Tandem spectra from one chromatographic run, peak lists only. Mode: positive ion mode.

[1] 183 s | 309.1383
{"moz": [309.135, 307.155, 249.984, 231.052, 230.066, 254.072, 237.106, 286.901, 248.057, 307.193, 216.914, 190.937, 261.976, 250.107, 307.238, 161.030, 181.049, 277.039, 262.063, 272.083, 216.985],
 "h": [100, 80, 39, 33, 26, 25, 22, 19, 18, 18, 17, 17, 16, 13, 13, 12, 12, 12, 11, 11, 10]}

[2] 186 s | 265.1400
{"moz": [265.140, 249.145, 263.089, 227.794, 147.085, 141.092, 209.113, 217.081, 227.057, 245.042, 246.078, 227.016, 205.087, 248.192, 121.046, 228.067, 261.843, 118.054],
 "h": [100, 33, 19, 19, 16, 15, 14, 13, 13, 13, 12, 11, 10, 10, 10, 10, 5, 3]}

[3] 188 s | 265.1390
{"moz": [265.142, 259.060, 128.863, 224.133, 189.116, 246.113, 209.119, 153.012, 219.075, 223.061, 205.198, 249.115, 217.087, 263.079],
 "h": [100, 16, 15, 14, 12, 12, 11, 10, 9, 8, 8, 8, 7, 7]}

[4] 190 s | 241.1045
{"moz": [241.104, 184.074, 109.066, 220.043, 135.117, 225.085, 230.930, 227.100, 223.138, 159.107, 197.028],
 "h": [100, 23, 21, 21, 19, 17, 17, 15, 13, 11, 11]}

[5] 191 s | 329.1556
{"moz": [329.156, 282.023, 161.057, 185.099, 295.200, 311.055, 138.066, 273.049, 291.102, 211.082, 272.024, 274.070, 311.195, 183.094, 267.168, 289.029, 187.074, 245.058, 284.060, 295.916, 327.176, 313.208],
 "h": [100, 12, 10, 10, 10, 10, 9, 9, 9, 8, 8, 8, 8, 7, 7, 7, 7, 7, 7, 7, 7, 6]}

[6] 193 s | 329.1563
{"moz": [329.159, 200.050, 212.082, 223.076, 159.115, 290.182, 253.085, 284.061, 238.140, 229.067, 248.082, 294.180, 239.051, 211.072, 175.086, 301.098, 327.050, 213.109, 224.945, 167.036, 287.110],
 "h": [100, 22, 21, 19, 17, 17, 16, 16, 14, 13, 13, 13, 12, 12, 11, 11, 11, 10, 10, 9, 7]}

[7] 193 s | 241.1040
{"moz": [241.100, 231.100, 229.079, 105.030, 179.069, 163.134, 234.071],
 "h": [100, 31, 26, 23, 22, 20, 15]}

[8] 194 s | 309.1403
{"moz": [309.140, 291.135, 292.142, 307.137, 175.015, 293.223, 267.074, 121.040, 263.086, 249.833, 177.090, 114.070, 235.089, 275.203, 291.104, 139.063, 269.069, 286.985, 267.025, 273.178, 194.996, 232.860],
 "h": [100, 45, 18, 12, 11, 10, 9, 9, 9, 8, 8, 8, 8, 8, 8, 7, 7, 7, 7, 7, 6, 6]}

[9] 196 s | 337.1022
{"moz": [337.104, 291.105, 288.106, 319.111, 192.078, 312.701, 167.067, 181.092, 199.026, 249.106, 289.846, 312.958, 335.148, 335.184, 149.103, 203.101, 208.959, 237.090, 87.938, 280.100, 206.003, 207.097],
 "h": [100, 28, 27, 25, 24, 24, 23, 23, 23, 22, 22, 22, 22, 22, 21, 21, 21, 20, 19, 19, 18, 18]}

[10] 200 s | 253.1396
{"moz": [234.935, 194.123, 190.071, 113.134, 166.069, 192.103, 235.135, 84.965, 231.030, 202.106, 212.009, 234.962, 217.134, 236.948, 207.137, 211.036, 238.054],
 "h": [100, 61, 56, 49, 47, 46, 46, 41, 39, 37, 37, 37, 36, 31, 29, 27, 20]}

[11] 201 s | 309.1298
{"moz": [309.131, 307.153, 203.930, 106.053, 199.068, 282.130, 152.132, 239.011, 258.996, 175.163, 125.057, 181.049, 306.920, 127.061, 168.990, 171.018, 251.993, 263.002, 307.197, 236.873, 267.129, 286.071],
 "h": [100, 38, 33, 32, 32, 31, 27, 27, 26, 24, 21, 21, 21, 19, 19, 18, 18, 17, 17, 16, 15, 8]}

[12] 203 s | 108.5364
{"moz": [98.514, 97.029, 98.016, 99.492],
 "h": [100, 40, 36, 31]}

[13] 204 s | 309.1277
{"moz": [309.129, 101.064, 113.970, 174.999, 195.068, 245.043, 293.113, 187.003, 265.115, 282.101, 175.165, 261.190, 156.055, 205.158, 307.151, 231.076, 223.132, 298.907, 257.090, 277.049, 283.078, 247.029],
 "h": [100, 35, 31, 27, 27, 26, 24, 23, 23, 23, 22, 21, 21, 21, 21, 20, 19, 19, 17, 17, 17, 16]}

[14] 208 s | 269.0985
{"moz": [269.101, 211.099, 251.137, 250.119, 223.091, 125.095, 211.073, 167.108, 182.935, 216.941, 177.015, 251.163, 132.091, 210.880, 247.098, 202.979, 250.932, 253.139, 267.165, 218.963],
 "h": [100, 12, 11, 11, 11, 10, 9, 9, 8, 8, 8, 8, 7, 7, 7, 7, 7, 7, 6, 4]}

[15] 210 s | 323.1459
{"moz": [323.145, 113.037, 300.919, 312.152, 289.144, 223.070, 291.904, 208.990, 227.142, 303.178, 251.087, 280.014, 193.051, 282.104, 257.035, 321.142],
 "h": [100, 34, 30, 29, 26, 21, 21, 20, 20, 20, 19, 17, 16, 16, 12, 9]}

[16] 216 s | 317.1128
{"moz": [317.116, 249.027, 219.022, 107.050, 207.011, 251.093, 185.038, 211.059, 189.131, 254.878, 299.193, 108.049, 201.009, 275.059, 203.908, 234.116, 133.070, 195.987, 212.917, 260.100, 274.176, 105.030],
 "h": [100, 37, 36, 29, 29, 28, 27, 26, 25, 24, 23, 22, 22, 22, 21, 21, 20, 20, 20, 20, 20, 19]}

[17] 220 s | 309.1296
{"moz": [309.133, 249.071, 290.898, 297.082, 183.102, 263.179, 291.194, 151.080, 214.936, 201.159, 273.188, 306.345, 217.995, 230.876, 292.132, 109.103, 209.082, 247.076, 307.193, 232.058, 254.166, 300.134],
 "h": [100, 33, 30, 30, 26, 25, 25, 23, 23, 22, 22, 22, 21, 21, 21, 20, 19, 17, 16, 15, 15, 12]}

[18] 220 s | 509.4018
{"moz": [509.405, 491.394, 145.072, 326.294, 100.115, 211.160, 278.224, 302.869, 498.494, 395.338, 401.093, 183.067, 475.127, 484.774, 221.111, 396.318, 507.501, 218.954, 265.216, 266.202, 321.884, 360.300],
 "h": [100, 19, 13, 12, 11, 11, 10, 10, 10, 9, 9, 9, 8, 8, 8, 8, 8, 8, 8, 8, 8, 8]}

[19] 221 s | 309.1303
{"moz": [309.132, 166.123, 101.060, 187.093, 167.110, 192.131, 207.137, 249.117, 273.082, 205.055, 221.120, 307.153, 109.101, 117.093, 188.059, 233.151, 243.981, 290.219, 133.095, 293.202, 249.074, 163.113],
 "h": [100, 23, 21, 21, 20, 20, 19, 19, 19, 18, 18, 18, 17, 17, 17, 15, 15, 14, 13, 13, 10, 9]}

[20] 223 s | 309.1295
{"moz": [309.129, 290.208, 81.078, 273.171, 283.896, 244.087, 307.189, 175.110, 213.135, 251.162, 255.104, 249.148, 291.214, 260.103, 163.154, 211.163, 258.868, 109.066, 256.101, 192.139, 262.175, 223.073],
 "h": [100, 78, 40, 36, 36, 34, 33, 31, 31, 31, 29, 28, 27, 25, 22, 21, 21, 20, 20, 16, 16, 15]}

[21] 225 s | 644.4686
{"moz": [644.472, 494.867, 438.871, 425.093, 471.242, 469.203, 361.189, 277.925, 573.174, 417.254, 556.542, 344.229, 249.128, 354.045, 429.271, 502.128, 627.338, 271.102, 321.095, 481.054, 138.055, 264.069],
 "h": [100, 11, 10, 8, 7, 7, 6, 6, 6, 5, 5, 5, 5, 5, 5, 5, 5, 5, 5, 5, 4, 4]}

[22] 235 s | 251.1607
{"moz": [251.161, 215.006, 177.092, 234.947, 249.162, 175.013, 233.106, 167.020, 239.041],
 "h": [100, 25, 21, 18, 17, 16, 13, 10, 4]}

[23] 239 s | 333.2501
{"moz": [333.252, 149.059, 209.081, 217.119, 330.657, 149.132, 137.064, 183.101, 157.086, 133.102, 275.153, 212.064, 277.095, 313.102, 214.924, 325.057, 295.193, 326.898, 283.081, 314.139, 114.078],
 "h": [100, 15, 10, 10, 9, 9, 8, 8, 8, 8, 8, 7, 7, 7, 6, 6, 5, 5, 5, 4, 3]}

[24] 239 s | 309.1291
{"moz": [309.128, 165.116, 273.162, 100.111, 302.180, 178.079, 249.080, 307.112, 264.159, 293.259, 219.096, 95.083, 292.186, 256.071, 274.149, 264.074, 294.260, 293.208, 284.685],
 "h": [100, 33, 29, 28, 28, 27, 27, 27, 26, 25, 24, 23, 23, 22, 20, 19, 16, 15, 14]}

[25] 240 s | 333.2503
{"moz": [333.253, 219.112, 181.057, 287.903, 271.186, 313.909, 113.066, 149.058, 125.095, 285.997, 227.046, 331.201, 315.131, 164.109, 279.867],
 "h": [100, 11, 9, 9, 8, 8, 8, 8, 7, 7, 7, 7, 7, 6, 6]}

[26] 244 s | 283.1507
{"moz": [283.152, 243.900, 256.088, 253.088, 221.120, 235.138, 265.092, 212.102, 237.035, 260.913, 105.067, 247.073, 216.105, 250.078, 219.181, 254.977, 263.900, 184.203, 264.081, 221.214, 141.097, 177.052],
 "h": [100, 11, 7, 6, 6, 6, 6, 6, 6, 6, 5, 5, 5, 5, 5, 5, 5, 4, 4, 3, 3, 3]}

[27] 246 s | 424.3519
{"moz": [424.354, 406.344, 407.355, 335.098, 283.101, 364.128, 263.072, 325.180, 129.087, 161.085, 156.079, 307.238, 308.233, 360.346, 117.091, 194.154, 157.106, 226.084, 273.066, 400.112, 215.886, 301.090],
 "h": [100, 40, 18, 14, 12, 12, 12, 11, 11, 10, 10, 10, 10, 10, 9, 9, 9, 9, 9, 9, 9, 9]}

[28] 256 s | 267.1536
{"moz": [267.155, 225.112, 249.773, 209.044, 109.101, 185.075, 212.923, 245.111, 256.148, 156.884, 258.099, 249.143, 163.154, 252.208],
 "h": [100, 26, 21, 20, 19, 16, 16, 15, 15, 14, 14, 12, 11, 8]}

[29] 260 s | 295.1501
{"moz": [295.150, 119.084, 182.072, 81.075, 293.160, 95.052, 184.074, 178.095, 247.164, 123.043, 262.279, 169.086, 293.219, 292.040, 106.967],
 "h": [100, 16, 13, 13, 13, 13, 12, 11, 11, 11, 10, 9, 6, 5, 2]}

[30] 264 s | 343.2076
{"moz": [343.209, 216.135, 141.059, 81.035, 297.192, 163.076, 121.100, 246.191, 300.176, 205.095, 282.074, 325.219, 341.294, 137.132, 181.049, 302.097, 306.900, 308.902, 270.060, 327.230, 326.229, 267.158],
 "h": [100, 22, 20, 19, 19, 18, 16, 16, 15, 13, 13, 13, 13, 11, 11, 11, 11, 10, 9, 9, 9, 6]}

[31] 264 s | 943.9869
{"moz": [943.992, 319.986, 295.087, 346.153, 926.715, 431.104, 695.967, 176.110, 556.321, 627.327, 340.133, 343.199, 716.186, 331.147, 345.131, 351.181, 563.087, 177.081, 387.145, 681.215, 941.016, 285.869],
 "h": [100, 23, 22, 22, 21, 19, 19, 19, 19, 19, 18, 18, 17, 17, 17, 17, 16, 15, 15, 15, 15, 15]}

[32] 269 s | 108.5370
{"moz": [98.513, 81.524, 99.533, 108.536],
 "h": [100, 37, 32, 25]}

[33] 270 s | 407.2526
{"moz": [407.258, 139.051, 253.091, 123.103, 121.044, 111.082, 395.208, 204.070, 209.116, 370.836, 125.097, 353.873, 225.073, 313.102, 334.202, 339.212, 251.090, 321.981, 369.024, 381.920, 308.024, 203.121],
 "h": [100, 45, 38, 31, 29, 28, 28, 27, 25, 24, 22, 22, 21, 21, 21, 21, 20, 19, 19, 19, 18, 17]}

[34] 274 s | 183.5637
{"moz": [124.993, 179.022, 167.103, 161.011, 133.976, 181.062, 163.052, 171.109, 181.037, 172.055, 97.969, 123.034, 143.002, 177.978, 163.023, 174.050, 130.962, 159.971, 105.959],
 "h": [100, 67, 62, 51, 48, 48, 46, 37, 36, 33, 29, 29, 29, 29, 27, 25, 24, 24, 23]}

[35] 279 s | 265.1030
{"moz": [265.103, 95.081, 211.120, 146.875, 247.042, 242.075, 207.057, 218.946, 230.937, 189.068],
 "h": [100, 16, 13, 13, 11, 10, 10, 7, 5, 2]}

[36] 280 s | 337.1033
{"moz": [337.108, 167.069, 277.059, 177.129, 335.176, 317.143, 215.070, 311.058, 201.133, 300.866, 302.887, 258.846, 335.215, 321.145, 273.119],
 "h": [100, 15, 15, 13, 13, 12, 11, 11, 10, 10, 10, 10, 10, 8, 7]}

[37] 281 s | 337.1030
{"moz": [337.105, 335.181, 298.780, 227.848, 227.055, 181.082, 236.138, 242.127, 179.107, 243.086, 335.221, 133.084, 276.095, 162.075, 291.183, 213.138, 197.106, 335.397, 307.151, 265.222],
 "h": [100, 41, 25, 24, 23, 22, 22, 22, 21, 21, 21, 20, 18, 16, 15, 14, 13, 13, 13, 8]}

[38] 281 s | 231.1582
{"moz": [203.128, 185.153, 213.039, 97.103, 111.114, 121.103, 197.011, 105.032, 149.086, 211.980, 139.114, 211.960],
 "h": [100, 59, 59, 57, 54, 54, 46, 44, 43, 43, 37, 30]}

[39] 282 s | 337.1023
{"moz": [337.105, 176.078, 318.197, 305.989, 323.086, 314.149, 249.219, 270.115, 308.178, 203.067, 335.061, 225.076, 289.134, 133.067, 180.110, 214.104, 277.188, 326.118, 224.908, 335.214, 294.181, 259.086],
 "h": [100, 21, 20, 18, 18, 16, 16, 16, 13, 13, 13, 12, 12, 12, 12, 12, 12, 12, 11, 11, 11, 10]}

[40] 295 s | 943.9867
{"moz": [83.052, 385.138, 285.159, 267.175, 392.067, 426.190, 565.254, 630.179, 489.222, 588.344, 522.397, 411.195, 476.353, 795.039, 805.212, 542.171, 886.732, 696.798, 872.698, 915.215, 262.079, 370.246],
 "h": [100, 73, 68, 66, 66, 66, 66, 66, 63, 56, 54, 51, 51, 51, 51, 49, 49, 46, 46, 46, 41, 41]}

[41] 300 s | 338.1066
{"moz": [338.106, 286.843, 291.187, 336.224, 222.071, 312.025, 304.135, 335.688, 245.070, 271.098, 336.152, 241.078, 319.142, 234.125, 265.861, 293.147, 123.103, 263.082, 250.932, 277.198, 286.280],
 "h": [100, 44, 36, 35, 32, 32, 31, 31, 29, 29, 27, 25, 24, 23, 23, 23, 21, 21, 19, 12, 8]}

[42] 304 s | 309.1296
{"moz": [309.131, 109.103, 246.088, 290.901, 177.076, 250.169, 307.148, 298.160, 176.144, 307.189, 161.133, 175.128, 290.110, 95.052, 221.049, 236.872, 252.199, 306.164, 211.206],
 "h": [100, 8, 7, 7, 7, 7, 6, 5, 5, 5, 5, 5, 5, 4, 4, 4, 4, 3, 1]}

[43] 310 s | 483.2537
{"moz": [483.255, 239.123, 282.850, 363.168, 367.076, 403.470, 143.105, 184.074, 441.198, 240.228, 369.874, 209.151, 279.032, 408.143, 466.309, 447.246, 274.171, 392.856, 171.135, 203.175, 212.099, 233.109],
 "h": [100, 35, 30, 24, 22, 22, 20, 20, 20, 20, 20, 18, 18, 18, 18, 17, 17, 17, 16, 16, 16, 16]}

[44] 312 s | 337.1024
{"moz": [337.105, 335.225, 335.164, 326.679, 210.960, 217.143, 324.110, 271.915, 133.104, 298.914, 320.214, 283.051, 319.100, 321.231, 318.119, 330.006, 276.016],
 "h": [100, 44, 26, 24, 22, 21, 20, 19, 18, 18, 17, 16, 14, 13, 12, 7, 6]}

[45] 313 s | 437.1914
{"moz": [437.195, 303.125, 335.885, 389.209, 428.911, 128.989, 275.073, 407.242, 408.662, 208.874, 308.114, 241.901, 313.885, 165.129, 193.087, 245.208, 154.964, 377.117, 384.106, 404.674, 400.869, 418.275],
 "h": [100, 14, 11, 10, 10, 9, 9, 9, 9, 8, 8, 7, 7, 7, 7, 7, 6, 6, 6, 6, 6, 6]}

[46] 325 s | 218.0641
{"moz": [105.034, 215.023, 197.010, 196.041, 208.063, 107.042, 106.032, 195.104, 195.049, 216.022, 214.983, 179.003, 204.060, 164.980, 186.049, 160.989, 198.010, 182.004, 105.107, 216.208],
 "h": [100, 44, 40, 19, 16, 15, 14, 13, 12, 12, 12, 11, 11, 10, 9, 8, 8, 7, 5, 4]}

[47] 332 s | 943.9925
{"moz": [943.997, 846.313, 373.063, 617.732, 535.246, 866.899, 571.348, 635.027, 535.278, 637.302, 483.296, 841.425, 479.033, 625.318, 701.277, 290.212, 481.097, 823.406, 384.075, 405.227, 541.243, 650.329],
 "h": [100, 33, 31, 25, 22, 22, 21, 21, 20, 20, 19, 19, 18, 18, 18, 17, 17, 17, 17, 17, 17, 17]}

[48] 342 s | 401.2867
{"moz": [401.290, 217.959, 381.200, 297.185, 282.280, 357.147, 113.096, 386.111, 201.147, 311.188, 378.162, 327.158, 342.860, 229.088, 217.084, 337.091, 398.489, 343.129, 138.891, 381.858],
 "h": [100, 18, 15, 14, 13, 12, 12, 12, 11, 10, 10, 8, 8, 7, 6, 6, 6, 5, 4, 4]}

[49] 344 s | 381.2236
{"moz": [381.222, 281.051, 364.839, 115.099, 95.089, 210.949, 379.197, 263.059, 371.403, 379.304, 239.149, 362.670, 363.247, 343.860, 379.247, 323.390, 357.139, 364.413, 362.989],
 "h": [100, 34, 27, 26, 25, 25, 24, 23, 23, 22, 22, 19, 18, 16, 15, 14, 12, 11, 7]}

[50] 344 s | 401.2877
{"moz": [401.287, 282.279, 121.103, 399.329, 291.098, 169.114, 283.282, 263.114, 382.150, 344.151, 399.125, 193.117, 389.389, 393.926, 397.376, 172.066],
 "h": [100, 45, 25, 16, 16, 15, 14, 13, 12, 10, 10, 9, 9, 7, 6, 4]}

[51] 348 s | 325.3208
{"moz": [325.321, 281.296, 139.110, 309.144, 311.698, 291.156, 161.118, 279.035, 163.042, 267.152, 271.154, 165.126, 209.116, 306.952, 234.848],
 "h": [100, 14, 10, 10, 10, 9, 9, 9, 8, 7, 7, 6, 6, 5, 5]}

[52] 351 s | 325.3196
{"moz": [325.322, 243.030, 305.704, 282.297, 207.139, 223.132, 281.292, 233.045, 121.103, 229.118, 249.238, 307.336, 323.226, 279.238, 305.255, 223.168],
 "h": [100, 14, 12, 11, 11, 11, 9, 9, 9, 7, 7, 7, 7, 5, 5, 4]}

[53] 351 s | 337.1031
{"moz": [337.104, 305.902, 234.915, 282.110, 335.224, 335.254, 335.193],
 "h": [100, 38, 29, 21, 19, 17, 15]}

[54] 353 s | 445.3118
{"moz": [445.314, 428.186, 91.054, 369.135, 405.157, 119.086, 397.226, 443.277, 443.293, 429.171, 320.885, 405.288, 135.041, 353.139, 365.121, 155.141, 177.111, 426.252, 162.997, 243.139, 259.105, 280.237],
 "h": [100, 13, 9, 9, 9, 8, 8, 8, 8, 8, 7, 7, 7, 7, 7, 7, 7, 7, 7, 7, 6, 6]}

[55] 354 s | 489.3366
{"moz": [489.339, 253.120, 461.535, 477.923, 297.199, 384.165, 487.318, 218.030, 301.160, 465.480, 289.910, 486.261, 257.879, 418.879, 329.247, 487.197, 257.147, 451.235, 109.068, 452.006, 272.888, 323.161],
 "h": [100, 10, 10, 9, 9, 9, 9, 9, 8, 8, 8, 8, 8, 8, 8, 7, 7, 7, 7, 7, 7, 7]}

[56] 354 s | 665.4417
{"moz": [665.446, 81.071, 663.390, 588.228, 322.231, 603.531, 663.313, 614.145, 557.571, 213.086, 313.226, 215.056, 338.233, 242.288, 389.807, 663.488, 367.206, 481.172, 553.249, 662.744, 301.322, 570.369],
 "h": [100, 17, 17, 16, 15, 14, 13, 12, 11, 11, 11, 10, 10, 10, 10, 10, 9, 9, 9, 9, 9, 9]}

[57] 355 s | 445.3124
{"moz": [445.315, 395.045, 426.140, 369.131, 303.011, 276.999, 423.171, 359.073, 428.326, 439.790, 178.007, 351.143, 368.140, 381.267, 392.165, 405.143, 421.131, 151.109, 255.088, 280.200, 203.186, 386.883],
 "h": [100, 7, 7, 7, 6, 6, 6, 6, 6, 6, 6, 6, 5, 5, 5, 5, 5, 5, 5, 5, 5, 5]}

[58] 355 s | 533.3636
{"moz": [533.368, 326.096, 531.365, 465.058, 468.759, 177.113, 531.323, 298.140, 303.159, 499.467, 261.109, 473.064, 519.473, 510.507, 526.263, 239.161, 452.933, 243.284, 347.139, 498.488, 277.915, 414.281],
 "h": [100, 14, 14, 13, 13, 12, 11, 11, 11, 11, 10, 10, 10, 10, 10, 9, 9, 9, 8, 8, 8, 8]}

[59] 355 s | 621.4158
{"moz": [621.420, 458.268, 618.392, 399.360, 600.540, 234.939, 339.274, 342.856, 274.932, 307.123, 243.207, 353.244, 475.970, 247.079, 580.803, 267.080, 348.209, 401.264, 515.039, 561.377, 618.460, 397.682],
 "h": [100, 20, 20, 18, 17, 17, 16, 15, 15, 15, 14, 14, 14, 14, 14, 13, 13, 13, 13, 13, 13, 13]}

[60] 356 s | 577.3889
{"moz": [577.390, 357.189, 237.091, 338.116, 269.007, 317.200, 146.998, 222.169, 560.316, 575.307, 203.129, 261.157, 293.219, 337.104, 452.776, 520.818, 533.230, 544.180, 574.307, 439.218, 574.457, 291.183],
 "h": [100, 19, 18, 16, 15, 15, 14, 14, 14, 14, 14, 14, 14, 14, 14, 13, 13, 13, 13, 12, 12, 12]}

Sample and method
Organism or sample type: Homo sapiens
MS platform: maXis
Preparation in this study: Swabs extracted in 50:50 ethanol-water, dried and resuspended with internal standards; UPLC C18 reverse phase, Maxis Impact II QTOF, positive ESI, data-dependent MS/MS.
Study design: Healthy volunteers wore silver-threaded (X-Static) and non-silver T-shirts in alternating phases over about 11 weeks. Skin swabs from armpits, chest and back, plus shirt swabs, were profiled by LC-MS/MS to see how silver clothing changes skin chemistry and microbiome.
Sample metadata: material: skin swab, lower back; time: Week 6; clinical group: healthy; method: reverse phase C18, positive ESI, Maxis Impact II
Data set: Lululemon clothes study
MassIVE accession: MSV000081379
